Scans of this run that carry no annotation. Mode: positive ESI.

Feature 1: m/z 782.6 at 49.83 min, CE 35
- Strong (above 20% of base peak): 502.5 520.3 599.6 641.2 722.5 723.4
- Weak (below 20%): 295.1 354.5 385.3 501.9 510.4 518.6 598.7 604.9 624.9 639.6 683.4 705.2 711.0 721.4 763.7 764.6

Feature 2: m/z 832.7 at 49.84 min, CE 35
- Strong (above 20% of base peak): 538.5 539.5 540.5 541.4 542.4 543.5 544.5
- Weak (below 20%): 536.4 537.5 545.5 546.5

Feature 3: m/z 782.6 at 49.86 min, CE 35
- Strong (above 20% of base peak): 502.5 520.4 598.5 684.7 721.5 722.4 723.4 764.7
- Weak (below 20%): 312.4 343.0 390.6 417.3 425.4 485.4 504.3 641.1 641.9 683.8 695.2 701.6 763.7 765.4

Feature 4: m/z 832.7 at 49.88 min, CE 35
- Strong (above 20% of base peak): 538.5 539.5 540.5 541.5 542.5 543.4 544.5
- Weak (below 20%): 536.5 537.6 545.5 546.6

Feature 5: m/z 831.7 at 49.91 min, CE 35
- Strong (above 20% of base peak): 537.5 538.5 539.5 540.6 541.6 542.5 543.4 544.5
- Weak (below 20%): 535.3 536.4 545.6 546.5 648.8 815.6

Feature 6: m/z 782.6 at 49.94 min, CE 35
- Strong (above 20% of base peak): 502.4 503.5 521.5 642.2 723.3 724.5 765.8
- Weak (below 20%): 335.4 413.1 467.6 520.5 556.1 579.4 599.6 600.5 627.9 653.2 661.6 733.3 739.7 751.1 764.9

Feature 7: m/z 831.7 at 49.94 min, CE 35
- Strong (above 20% of base peak): 537.5 538.5 539.5 540.5 541.5 542.5 543.5 544.5
- Weak (below 20%): 535.5 536.6 545.5 648.1 815.8

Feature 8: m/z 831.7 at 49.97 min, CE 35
- Strong (above 20% of base peak): 537.5 538.5 539.5 540.5 541.5 542.5 543.5 544.5
- Weak (below 20%): 536.5 545.5 546.6 648.5 815.7

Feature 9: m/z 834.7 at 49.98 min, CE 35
- Strong (above 20% of base peak): 538.5 539.5 540.5 541.5 542.5 543.5 544.5
- Weak (below 20%): 536.6 537.5 545.5 546.5

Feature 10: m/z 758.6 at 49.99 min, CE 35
- Strong (above 20% of base peak): 495.7 496.7 502.3 520.4 554.4 555.4 559.7 571.4 590.8 599.5 601.8 616.9 634.4 681.7 687.4 694.7 710.5 722.1 738.7 739.5 740.2 741.4

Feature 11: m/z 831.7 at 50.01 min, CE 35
- Strong (above 20% of base peak): 537.4 538.4 539.5 540.5 541.5 542.5 543.5 544.6
- Weak (below 20%): 536.6 545.5 546.4 648.6 649.6 815.6

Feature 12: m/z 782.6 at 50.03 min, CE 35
- Strong (above 20% of base peak): 502.5 520.4 722.3 723.6 764.7
- Weak (below 20%): 320.4 324.5 379.5 556.3 561.4 588.6 597.6 598.5 599.4 607.5 641.3 687.5 707.1 718.4 746.6 750.6 763.8

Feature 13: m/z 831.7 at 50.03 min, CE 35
- Strong (above 20% of base peak): 537.6 538.5 539.5 540.5 541.5 542.5 543.5 544.5
- Weak (below 20%): 536.4 545.5 546.5 648.7 815.7

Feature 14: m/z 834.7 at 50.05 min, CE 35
- Strong (above 20% of base peak): 538.5 539.5 540.5 541.4 542.5 543.4 544.5 545.6
- Weak (below 20%): 536.4 537.5 546.6

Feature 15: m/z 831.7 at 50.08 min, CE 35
- Strong (above 20% of base peak): 537.4 538.4 539.5 540.5 541.5 542.5 543.5 544.4
- Weak (below 20%): 535.5 536.5 545.5 546.6 815.7

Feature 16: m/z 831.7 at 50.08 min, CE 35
- Strong (above 20% of base peak): 536.6 537.5 538.5 539.5 540.4 541.5 542.5 543.4
- Weak (below 20%): 534.5 535.6 544.5 545.5 647.8

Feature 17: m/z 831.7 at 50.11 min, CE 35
- Strong (above 20% of base peak): 537.6 538.6 539.5 540.4 541.4 542.5 543.6 544.5
- Weak (below 20%): 535.4 536.6 545.6 546.5

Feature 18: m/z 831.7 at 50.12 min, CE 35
- Strong (above 20% of base peak): 536.5 537.5 538.5 539.5 540.5 541.4 542.5 543.5 544.4
- Weak (below 20%): 364.1 535.4 545.5 546.6 548.5 554.6 814.7

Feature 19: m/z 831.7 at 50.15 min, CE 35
- Strong (above 20% of base peak): 537.4 538.5 539.5 540.4 541.4 542.5 543.5 544.5
- Weak (below 20%): 535.4 536.5 545.5 815.5

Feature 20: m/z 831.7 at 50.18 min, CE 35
- Strong (above 20% of base peak): 537.5 538.5 539.6 540.6 541.5 542.5 543.5 544.5
- Weak (below 20%): 536.5 545.5 546.4 648.7 649.8 815.5

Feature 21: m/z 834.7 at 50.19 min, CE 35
- Strong (above 20% of base peak): 538.4 539.5 540.5 541.5 542.5 543.5 544.6
- Weak (below 20%): 536.6 537.4 545.5 546.4 649.7

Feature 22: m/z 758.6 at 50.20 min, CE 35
- Strong (above 20% of base peak): 497.6 503.3 520.3 529.5 561.5 599.6 616.7 617.7 655.7 673.8 705.2 713.1 723.0 738.6 739.5 740.5 741.3
- Weak (below 20%): 429.1 441.4 600.7 611.7 694.7

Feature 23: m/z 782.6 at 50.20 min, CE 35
- Strong (above 20% of base peak): 502.4 722.3 723.4
- Weak (below 20%): 393.3 416.0 437.3 473.5 520.5 560.8 598.5 599.5 641.4 655.9 664.7 684.8 747.0 763.5 764.7

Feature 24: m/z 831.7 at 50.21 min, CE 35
- Strong (above 20% of base peak): 537.6 538.5 539.4 540.5 541.5 542.5 543.5 544.5
- Weak (below 20%): 535.5 536.5 545.6 546.5 815.7

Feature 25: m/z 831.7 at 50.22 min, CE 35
- Strong (above 20% of base peak): 536.6 537.5 538.5 539.5 540.5 541.5 542.5 543.5
- Weak (below 20%): 535.4 544.5 545.5 546.4 647.3 648.4 649.3 789.6 814.6

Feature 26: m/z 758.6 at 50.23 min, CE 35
- Strong (above 20% of base peak): 281.1 496.7 502.7 503.6 520.3 529.5 555.5 561.5 599.4 616.6 627.3 661.6 673.4 704.9 705.6 711.7 722.6 723.4 739.6 740.5 741.3 742.6

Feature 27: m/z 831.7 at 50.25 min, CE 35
- Strong (above 20% of base peak): 537.5 538.5 539.5 540.5 541.5 542.5 543.4 544.4
- Weak (below 20%): 353.5 536.5 545.5 546.7 547.6 648.6 649.6 650.7 815.4

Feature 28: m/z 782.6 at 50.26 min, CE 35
- Strong (above 20% of base peak): 503.5 520.5 521.5 642.6 723.3 724.5 765.4
- Weak (below 20%): 386.5 493.6 502.6 531.8 575.2 599.2 600.5 606.8 626.3 653.3 685.6 695.2 697.5 713.7 751.4

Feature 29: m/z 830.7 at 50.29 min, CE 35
- Strong (above 20% of base peak): 536.5 537.6 538.6 539.4 540.5 541.4 542.5 543.6 544.6
- Weak (below 20%): 316.2 535.6 545.5 647.5 648.8 689.8 745.8 772.7 814.5

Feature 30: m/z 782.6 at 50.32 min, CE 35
- Strong (above 20% of base peak): 502.4 503.4 520.3 521.4 600.5 642.6 723.4 724.6 740.7 765.5
- Weak (below 20%): 275.3 296.8 526.5 586.7 640.6 665.9 669.5 685.6 695.5 709.9 739.7 749.9

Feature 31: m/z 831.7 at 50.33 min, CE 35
- Strong (above 20% of base peak): 537.5 538.6 539.5 540.5 541.5 542.5 543.5 544.5
- Weak (below 20%): 536.5 545.5 648.8 649.7 815.5

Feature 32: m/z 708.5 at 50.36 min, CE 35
- Strong (above 20% of base peak): 663.4
- Weak (below 20%): 607.3

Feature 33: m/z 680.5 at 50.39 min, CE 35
- Strong (above 20% of base peak): 349.5 351.4 599.5 617.2 661.7 662.5 663.2
- Weak (below 20%): 329.4 338.3 350.3 407.5 408.5 421.5 507.9 567.0 601.3 606.5 620.7 634.5 635.5 643.5 663.8

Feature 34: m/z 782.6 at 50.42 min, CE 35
- Strong (above 20% of base peak): 502.5 503.4 520.4 521.5 600.6 723.6 724.6 765.1
- Weak (below 20%): 361.2 368.3 385.4 407.5 417.3 441.6 576.7 599.3 640.7 642.1 642.8 651.6 707.5 740.7

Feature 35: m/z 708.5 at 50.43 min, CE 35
- Strong (above 20% of base peak): 663.3
- Weak (below 20%): 607.4

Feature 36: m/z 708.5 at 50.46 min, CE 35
- Strong (above 20% of base peak): 663.3
- Weak (below 20%): 607.4

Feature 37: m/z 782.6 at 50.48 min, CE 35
- Strong (above 20% of base peak): 502.4 520.4 641.7 722.5 723.5
- Weak (below 20%): 363.1 425.4 463.3 598.1 599.5 608.8 613.7 638.5 640.9 664.6 684.2 703.0 705.4 721.2 752.6 763.7 764.8

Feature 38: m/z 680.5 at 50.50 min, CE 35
- Strong (above 20% of base peak): 349.3 350.4 351.3 408.5 409.4 617.3 633.8 635.8 661.5 662.6 663.5
- Weak (below 20%): 267.3 364.2 393.4 406.9 508.5 607.8 621.5 624.4 638.6 643.3 647.4

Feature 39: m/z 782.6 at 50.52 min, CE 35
- Strong (above 20% of base peak): 353.5 502.4 503.5 520.5 521.6 642.6 723.2 724.4 765.4
- Weak (below 20%): 308.3 409.2 505.5 600.6 609.6 623.1 635.4 671.6 685.6 695.3 696.0 709.5 739.3

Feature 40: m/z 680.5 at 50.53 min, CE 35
- Strong (above 20% of base peak): 349.3 350.4 408.5 409.5 634.6 661.4 662.5 663.4
- Weak (below 20%): 291.4 302.4 312.4 407.3 437.3 528.5 587.7 591.5 599.4 600.4 622.5 623.2 634.0 635.4

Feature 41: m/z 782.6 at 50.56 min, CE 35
- Strong (above 20% of base peak): 503.5 520.2 521.4 642.6 652.6 685.8 723.4 724.6 765.4
- Weak (below 20%): 375.4 386.5 481.3 491.3 502.5 538.9 611.5 671.4 682.0 694.6 722.1 751.5 766.7

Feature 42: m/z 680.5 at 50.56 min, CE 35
- Strong (above 20% of base peak): 349.3 350.4 351.4 408.5 409.6 661.4 662.5 663.4
- Weak (below 20%): 348.1 407.6 410.5 450.6 507.8 599.0 616.9 617.7 619.6 622.5 634.7 643.9 645.0 648.7

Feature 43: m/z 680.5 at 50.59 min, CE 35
- Strong (above 20% of base peak): 349.3 350.4 408.5 409.5 644.8 661.5 662.5 663.5
- Weak (below 20%): 311.5 325.3 351.4 367.4 400.3 410.7 503.5 605.6 616.5 617.4 620.7 624.5 634.4 645.7

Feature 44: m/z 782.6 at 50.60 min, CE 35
- Strong (above 20% of base peak): 502.6 503.4 640.3 642.4 723.5 724.5 765.5
- Weak (below 20%): 386.5 429.5 470.6 511.7 521.0 554.6 600.7 611.5 613.7 663.3 696.6 707.5 709.8 725.6 767.0

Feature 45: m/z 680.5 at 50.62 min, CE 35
- Strong (above 20% of base peak): 348.4 349.5 350.5 408.4 409.5 410.5 617.5 633.6 661.7 662.7
- Weak (below 20%): 351.4 491.3 533.2 537.0 616.8 621.3 623.7 624.5 634.6 635.3 651.9 663.6

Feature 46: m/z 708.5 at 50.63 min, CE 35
- Strong (above 20% of base peak): 663.4
- Weak (below 20%): 607.3

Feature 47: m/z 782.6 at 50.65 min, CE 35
- Strong (above 20% of base peak): 502.5 722.4 723.5
- Weak (below 20%): 385.4 515.6 520.4 598.6 599.6 641.5 683.5 739.7 750.0 764.3

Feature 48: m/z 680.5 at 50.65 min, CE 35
- Strong (above 20% of base peak): 263.5 348.6 349.5 350.4 351.5 408.3 409.3 617.7 661.4 662.0 662.6 663.6
- Weak (below 20%): 290.3 331.3 520.3 531.8 560.3 562.1 591.5 621.8 633.3 634.8

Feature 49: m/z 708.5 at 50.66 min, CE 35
- Strong (above 20% of base peak): 663.4
- Weak (below 20%): 607.3

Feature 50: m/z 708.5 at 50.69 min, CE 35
- Strong (above 20% of base peak): 663.3
- Weak (below 20%): 607.3

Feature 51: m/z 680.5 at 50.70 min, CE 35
- Strong (above 20% of base peak): 349.4 350.4 367.1 407.5 408.5 409.4 616.9 621.4 661.6 662.6 663.4
- Weak (below 20%): 241.3 323.3 348.1 351.4 354.3 410.4 587.3 605.3 620.5 634.5 635.4

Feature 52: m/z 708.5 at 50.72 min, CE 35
- Strong (above 20% of base peak): 663.3
- Weak (below 20%): 607.3

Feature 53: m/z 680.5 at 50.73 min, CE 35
- Strong (above 20% of base peak): 349.4 350.4 351.4 408.5 409.5 410.5 623.6 635.2 661.4 662.5 663.6
- Weak (below 20%): 289.4 348.4 407.3 436.4 567.7 581.7 606.7 617.5 619.5 622.7 633.7

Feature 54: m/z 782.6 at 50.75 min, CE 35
- Strong (above 20% of base peak): 502.4 520.5 641.5 721.7 722.5 723.5
- Weak (below 20%): 433.2 435.4 477.3 576.8 598.6 599.5 662.9 683.7 718.2 739.6 749.7 763.4 764.3

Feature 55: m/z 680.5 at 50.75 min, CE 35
- Strong (above 20% of base peak): 349.5 350.6 351.5 408.3 409.4 410.6 616.5 617.5 623.4 632.6 661.4 662.4 663.2
- Weak (below 20%): 325.4 406.2 407.7 491.5 576.5 591.7 599.5 643.8 645.2

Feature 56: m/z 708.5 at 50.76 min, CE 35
- Strong (above 20% of base peak): 663.3
- Weak (below 20%): 607.3

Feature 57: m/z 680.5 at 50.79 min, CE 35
- Strong (above 20% of base peak): 349.4 350.4 408.5 409.5 661.6 662.7 663.7
- Weak (below 20%): 291.2 309.1 348.7 351.4 365.3 407.2 410.5 520.7 567.5 576.6 617.2 619.6 623.5 624.4 635.5

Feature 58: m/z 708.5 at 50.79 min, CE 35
- Strong (above 20% of base peak): 663.3
- Weak (below 20%): 607.3

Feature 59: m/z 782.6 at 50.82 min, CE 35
- Strong (above 20% of base peak): 502.5 520.5 722.5 723.5
- Weak (below 20%): 439.4 525.4 577.7 598.5 599.5 639.5 641.5 684.5 700.7 721.8 760.3 763.4 764.7

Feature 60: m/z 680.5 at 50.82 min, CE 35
- Strong (above 20% of base peak): 349.5 350.4 351.5 408.4 409.5 661.5 662.6 663.4
- Weak (below 20%): 290.3 348.5 371.3 389.5 407.5 410.5 616.4 617.6 620.4 623.2 634.0 643.9 648.4 678.4

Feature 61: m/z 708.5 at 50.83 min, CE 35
- Strong (above 20% of base peak): 663.3
- Weak (below 20%): 607.3

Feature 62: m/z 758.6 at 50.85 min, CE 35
- Strong (above 20% of base peak): 281.0 469.5 479.1 502.4 503.5 519.4 529.5 542.4 575.5 590.6 599.6 615.6 641.3 695.4 697.6 699.6 705.6 713.3 738.7 739.6 740.7 741.6

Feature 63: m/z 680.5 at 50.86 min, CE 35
- Strong (above 20% of base peak): 349.3 350.4 351.4 408.4 409.3 619.2 623.4 661.5 662.6
- Weak (below 20%): 221.3 407.4 422.2 505.7 548.4 582.6 594.6 609.5 624.2 634.5 635.5 643.4 663.3

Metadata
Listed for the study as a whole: Medicago truncatula, blank sample
Acquired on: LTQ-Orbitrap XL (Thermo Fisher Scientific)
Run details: tissue: shoot; cultivar: Jemalong A17; treatment: 15N-labeled; organism: Medicago truncatula
Project: Medicago truncatula shoot metabolite analysis using stable isotopes
Repository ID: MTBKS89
